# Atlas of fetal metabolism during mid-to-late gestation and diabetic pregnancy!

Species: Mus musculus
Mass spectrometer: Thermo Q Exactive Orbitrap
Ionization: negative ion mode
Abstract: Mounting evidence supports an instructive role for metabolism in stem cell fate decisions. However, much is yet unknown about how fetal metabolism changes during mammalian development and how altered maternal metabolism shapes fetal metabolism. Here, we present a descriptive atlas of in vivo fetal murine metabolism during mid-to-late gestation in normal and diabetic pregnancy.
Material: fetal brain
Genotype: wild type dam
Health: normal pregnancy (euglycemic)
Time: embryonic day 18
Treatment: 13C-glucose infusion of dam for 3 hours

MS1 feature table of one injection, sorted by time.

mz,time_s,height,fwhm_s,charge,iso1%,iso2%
280.0113,541,6.0e4,25,-,-,-
139.0050,541,5.6e4,28,-,-,-
272.9999,541,5.1e4,18,-,-,-
792.8912,541,4.6e4,15,-,-,-
396.0801,541,4.5e4,22,-,-,-
96.9424,541,4.3e4,12,-,-,-
435.0511,541,4.2e4,18,-,-,-
405.0538,541,3.6e4,25,-,-,-
194.9949,541,3.5e4,15,-,-,-
502.0267,541,2.8e4,28,-,-,-
178.9382,544,1.9e5,15,-,-,-
133.0060,544,1.9e5,25,-,-,-
455.9215,544,1.1e5,22,-,-,-
261.0361,544,1.1e5,15,-,-,-
263.0360,544,1.0e5,28,-,-,-
179.0377,544,9.0e4,18,-,-,-
239.0751,544,8.9e4,18,-,-,-
268.9814,544,8.3e4,22,-,-,-
277.0152,544,8.2e4,12,-,-,-
179.0693,544,7.2e4,22,-,-,-
225.9829,544,6.0e4,15,-,-,-
179.0412,544,5.9e4,18,-,-,-
553.8975,544,5.8e4,28,-,-,-
382.9930,544,5.5e4,18,-,-,-
359.0129,544,5.4e4,15,-,-,-
219.0468,544,5.4e4,15,-,-,-
629.8922,544,5.0e4,15,-,-,-
270.9841,544,4.6e4,25,-,-,-
480.9687,544,3.6e4,12,-,-,-
428.9985,544,3.2e4,12,-,-,-
280.0335,544,3.1e4,25,-,-,-
252.0373,544,2.9e4,28,-,-,-
79.9645,544,2.9e4,31,-,-,-
156.9343,544,2.5e4,19,-,-,-
363.0169,547,1.7e5,22,-,-,-
135.9430,547,1.7e5,22,-,-,-
360.0068,547,1.7e5,18,1,40,-
133.9987,547,1.6e5,22,-,-,-
96.9710,547,1.6e5,22,-,-,-
201.0359,547,1.6e5,25,-,-,-
176.9076,547,1.3e5,18,-,-,-
398.9526,547,1.2e5,18,-,-,-
543.0258,547,1.2e5,15,-,-,-
255.9108,547,1.2e5,22,-,-,-
366.1059,547,1.2e5,18,-,-,-
324.0711,547,1.1e5,15,-,-,-
134.0211,547,1.1e5,12,-,-,-
194.9828,547,1.0e5,9,-,-,-
125.0224,547,9.9e4,22,-,-,-
137.0230,547,9.8e4,22,-,-,-
176.9419,547,9.3e4,18,-,-,-
292.8659,547,9.1e4,18,-,-,-
134.0103,547,9.0e4,19,-,-,-
261.0056,547,8.7e4,22,-,-,-
137.9385,547,8.6e4,25,-,-,-
225.0596,547,8.4e4,18,-,-,-
256.9082,547,8.2e4,25,-,-,-
182.9863,547,7.9e4,47,-,-,-
231.9925,547,7.7e4,25,-,-,-
176.9405,547,7.4e4,18,-,-,-
96.9811,547,6.6e4,25,-,-,-
738.9787,547,6.5e4,15,-,-,-
141.0171,547,6.5e4,28,-,-,-
206.0648,547,6.5e4,18,-,-,-
496.9289,547,6.1e4,15,-,-,-
300.9764,547,6.0e4,18,-,-,-
194.9594,547,5.9e4,15,-,-,-
488.8733,547,5.8e4,18,-,-,-
175.9446,547,5.8e4,18,-,-,-
651.8734,547,5.3e4,18,-,-,-
245.0259,547,5.3e4,19,-,-,-
375.0072,547,5.1e4,15,-,-,-
72.9912,547,5.0e4,19,-,-,-
232.9776,547,5.0e4,50,-,-,-
235.0118,547,4.8e4,28,-,-,-
159.0278,547,4.6e4,15,-,-,-
641.0023,547,4.5e4,15,-,-,-
177.0386,547,4.5e4,18,-,-,-
114.9880,547,4.5e4,15,-,-,-
228.0469,547,4.2e4,15,-,-,-
256.9156,547,4.1e4,22,-,-,-
275.0268,547,3.7e4,12,-,-,-
440.0308,547,3.5e4,22,-,-,-
396.9765,547,3.5e4,19,-,-,-
184.9315,547,2.7e4,152,-,-,-
276.0230,550,1.9e5,15,-,-,-
396.9887,550,1.8e5,22,-,-,-
512.8186,550,1.7e5,22,-,-,-
238.9751,550,1.6e5,22,-,-,-
414.8428,550,1.5e5,22,-,-,-
355.0077,550,1.4e5,22,-,-,-
118.0117,550,1.4e5,22,-,-,-
272.9220,550,1.2e5,25,-,-,-
132.9908,550,1.2e5,15,-,-,-
432.8532,550,1.1e5,22,-,-,-
135.0364,550,9.6e4,25,-,-,-
274.0235,550,8.8e4,12,-,-,-
316.9518,550,8.5e4,22,-,-,-
479.0747,550,8.4e4,12,-,-,-
264.0339,550,8.3e4,12,-,-,-
